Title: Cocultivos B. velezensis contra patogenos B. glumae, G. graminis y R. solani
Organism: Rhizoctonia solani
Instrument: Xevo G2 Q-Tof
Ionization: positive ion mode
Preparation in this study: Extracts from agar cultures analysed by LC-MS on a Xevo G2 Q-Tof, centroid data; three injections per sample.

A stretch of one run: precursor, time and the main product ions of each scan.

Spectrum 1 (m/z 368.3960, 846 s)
mass/charge: 88.0788; 102.0948; 116.1126; 130.1282; 166.9927; 199.9703; 200.2067; 201.2107; 270.2814; 285.3066; 324.3408; 327.9800; 340.2101; 368.3997
rel. int.: 199; 97; 42; 31; 30; 38; 524; 32; 28; 29; 43; 30; 39; 1000

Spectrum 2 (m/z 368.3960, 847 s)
mass/charge: 88.0801; 102.0951; 119.0892; 165.9750; 186.2255; 200.2069; 201.2112; 202.2119; 256.2696; 267.0094; 324.3321; 326.9706; 327.9720; 368.3971
rel. int.: 147; 110; 33; 32; 36; 582; 144; 34; 38; 33; 33; 84; 32; 1000

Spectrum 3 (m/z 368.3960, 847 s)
mass/charge: 74.0655; 79.0595; 88.0797; 102.0952; 116.1065; 167.0848; 184.2101; 200.2063; 201.2015; 269.0048; 269.1838; 289.1323; 324.3264; 326.9790
rel. int.: 66; 81; 363; 255; 277; 81; 101; 1000; 63; 77; 65; 79; 192; 141

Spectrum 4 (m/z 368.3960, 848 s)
mass/charge: 83.0550; 88.0809; 95.0906; 102.0934; 144.1424; 145.1084; 198.1363; 200.2057; 201.2043; 252.9606; 324.3275; 325.1579; 327.9879; 368.3977
rel. int.: 109; 58; 150; 161; 160; 96; 88; 794; 156; 96; 70; 60; 61; 1000

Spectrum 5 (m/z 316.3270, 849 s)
mass/charge: 70.0677; 85.1006; 88.0791; 102.0945; 106.0905; 117.0650; 132.0848; 158.1063; 168.0727; 213.1252; 257.1279; 298.3206; 300.1542; 316.3248
rel. int.: 159; 71; 570; 99; 1000; 110; 67; 80; 71; 101; 82; 228; 181; 573

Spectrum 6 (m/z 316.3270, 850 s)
mass/charge: 87.0675; 88.0800; 102.0955; 106.0900; 171.0097; 183.1778; 212.1551; 216.0924; 226.0200; 226.1603; 246.1104; 248.1577; 298.3130; 299.3189
rel. int.: 68; 753; 167; 1000; 87; 82; 87; 85; 80; 70; 82; 75; 370; 147

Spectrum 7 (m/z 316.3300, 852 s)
mass/charge: 70.0688; 88.0782; 91.0612; 95.0690; 102.0964; 106.0893; 119.0590; 149.0387; 162.8976; 200.1437; 215.0981; 247.1437; 298.3151; 316.3299
rel. int.: 426; 1000; 166; 131; 324; 844; 67; 111; 64; 84; 94; 67; 257; 812

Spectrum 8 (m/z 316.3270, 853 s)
mass/charge: 68.0529; 70.0678; 71.0758; 88.0802; 89.0843; 102.0931; 106.0913; 106.1068; 116.9749; 146.0764; 160.0826; 176.1013; 298.3186; 316.3298
rel. int.: 134; 141; 85; 1000; 175; 138; 658; 104; 206; 119; 95; 90; 347; 888

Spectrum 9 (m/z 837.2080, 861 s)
mass/charge: 209.0422; 281.0497; 341.0184; 649.7051; 837.2111
rel. int.: 6; 6; 5; 6; 1000

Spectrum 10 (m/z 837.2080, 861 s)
mass/charge: 168.1554; 221.0873; 223.0987; 281.0572; 283.0590; 284.0631; 357.0811; 837.2106
rel. int.: 6; 6; 8; 6; 12; 11; 5; 1000

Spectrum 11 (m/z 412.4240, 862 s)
mass/charge: 212.2435; 213.2447; 227.2063; 230.2542; 231.2560
rel. int.: 262; 50; 99; 1000; 145

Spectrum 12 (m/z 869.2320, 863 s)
mass/charge: 853.5705; 867.6946; 869.2358
rel. int.: 5; 7; 1000
